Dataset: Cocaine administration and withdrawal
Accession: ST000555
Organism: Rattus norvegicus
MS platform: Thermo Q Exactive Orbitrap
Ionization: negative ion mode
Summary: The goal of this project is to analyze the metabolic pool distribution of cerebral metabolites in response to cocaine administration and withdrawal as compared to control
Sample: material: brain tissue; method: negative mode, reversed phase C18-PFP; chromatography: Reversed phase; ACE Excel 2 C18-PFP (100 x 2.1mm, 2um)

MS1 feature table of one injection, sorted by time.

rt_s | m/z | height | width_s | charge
132 | 883.4 | 5.4e3 | 3 | -
132 | 671.4 | 5.3e3 | 6 | -
132 | 246.2 | 5.2e3 | 3 | -
132 | 729.2 | 5.2e3 | 5 | -
133 | 458.2 | 2.8e4 | 2 | 1
133 | 445.1 | 2.4e4 | 2 | 1
133 | 258.1 | 2.4e4 | 2 | 1
133 | 926.4 | 2.2e4 | 2 | 1
133 | 505.1 | 1.2e4 | 2 | -
133 | 330.2 | 1.2e4 | 2 | 1
133 | 444.2 | 1.2e4 | 2 | -
133 | 527.1 | 1.0e4 | 3 | -
133 | 463.1 | 1.0e4 | 2 | -
133 | 653.2 | 9.8e3 | 2 | -
133 | 655.1 | 8.9e3 | 3 | 1
133 | 774.3 | 7.7e3 | 3 | -
133 | 528.2 | 7.7e3 | 2 | -
133 | 755.1 | 7.1e3 | 2 | -
133 | 583.1 | 6.9e3 | 3 | -
133 | 510.3 | 5.9e3 | 4 | -
133 | 785.3 | 5.8e3 | 4 | -
133 | 792.2 | 5.7e3 | 4 | -
133 | 777.4 | 5.5e3 | 4 | 1
133 | 265.2 | 5.5e3 | 4 | -
133 | 999.2 | 5.2e3 | 5 | -
133 | 260.2 | 2.2e4 | 2 | 1
133 | 464.0 | 1.2e4 | 3 | -
133 | 877.0 | 6.7e3 | 10 | -
133 | 881.3 | 6.4e3 | 5 | -
133 | 669.0 | 6.1e3 | 3 | -
133 | 249.2 | 6.1e3 | 3 | -
133 | 502.2 | 5.6e3 | 3 | -
133 | 781.4 | 5.6e3 | 3 | -
134 | 830.1 | 3.5e4 | 2 | -
134 | 288.1 | 2.7e4 | 2 | -
134 | 731.9 | 8.8e3 | 2 | 1
134 | 520.2 | 7.4e3 | 9 | -
134 | 728.2 | 5.6e3 | 2 | -
134 | 981.1 | 5.4e3 | 2 | 1
134 | 297.1 | 1.6e4 | 2 | -
134 | 841.3 | 9.6e3 | 3 | -
135 | 654.0 | 1.1e4 | 4 | -
135 | 712.2 | 8.7e3 | 3 | -
135 | 776.8 | 6.2e3 | 3 | -
135 | 712.9 | 2.6e4 | 2 | 1
135 | 461.2 | 9.8e3 | 2 | -
135 | 378.2 | 9.6e3 | 3 | -
135 | 582.2 | 5.8e3 | 5 | -
135 | 794.8 | 5.6e3 | 3 | -
135 | 584.1 | 5.4e3 | 2 | -
136 | 227.2 | 6.6e3 | 3 | -
136 | 414.1 | 6.5e3 | 3 | -
136 | 793.6 | 6.4e3 | 6 | -
136 | 782.5 | 9.7e3 | 2 | 1
136 | 373.2 | 9.0e3 | 2 | -
136 | 359.1 | 7.0e3 | 4 | -
136 | 455.2 | 1.7e4 | 2 | -
136 | 608.0 | 1.5e4 | 2 | 1
136 | 367.1 | 1.2e4 | 2 | 1
136 | 380.2 | 8.7e3 | 2 | -
136 | 606.1 | 6.4e3 | 2 | -
136 | 607.4 | 5.8e3 | 4 | -
137 | 282.2 | 1.6e4 | 2 | -
137 | 271.2 | 9.7e3 | 2 | -
137 | 411.3 | 6.0e3 | 2 | 1
137 | 289.1 | 5.3e3 | 2 | -
137 | 172.1 | 2.3e4 | 2 | -
137 | 521.2 | 1.3e4 | 2 | -
137 | 862.6 | 1.2e4 | 3 | -
137 | 576.1 | 7.4e3 | 2 | 1
137 | 646.1 | 6.2e3 | 3 | -
138 | 423.2 | 3.0e4 | 2 | 1
138 | 784.2 | 2.4e4 | 2 | 1
138 | 192.0 | 1.7e4 | 2 | -
138 | 396.2 | 7.6e3 | 5 | -
138 | 450.3 | 2.2e4 | 3 | 1
138 | 384.2 | 9.7e3 | 3 | -
138 | 806.2 | 7.9e3 | 3 | -
139 | 827.5 | 6.4e3 | 2 | -
139 | 831.3 | 8.3e3 | 2 | 1
140 | 416.1 | 9.3e3 | 2 | -
140 | 550.2 | 8.2e3 | 3 | 1
140 | 417.3 | 8.1e3 | 4 | 1
140 | 720.4 | 6.5e3 | 3 | -
140 | 506.2 | 6.1e3 | 2 | 1
140 | 299.1 | 7.4e3 | 2 | -
141 | 358.1 | 1.5e4 | 2 | -
141 | 398.1 | 9.2e3 | 2 | -
141 | 253.1 | 9.1e3 | 2 | -
141 | 847.1 | 6.6e3 | 3 | 1
141 | 716.9 | 6.4e3 | 2 | -
141 | 696.3 | 6.0e3 | 2 | -
141 | 376.1 | 5.3e3 | 2 | -
141 | 258.1 | 2.8e4 | 2 | 1
141 | 233.1 | 9.3e3 | 2 | -
142 | 244.1 | 6.0e3 | 4 | -
142 | 393.2 | 6.2e3 | 3 | -
142 | 221.1 | 6.0e3 | 2 | -
142 | 666.2 | 5.3e3 | 4 | -
143 | 802.6 | 7.7e3 | 3 | -
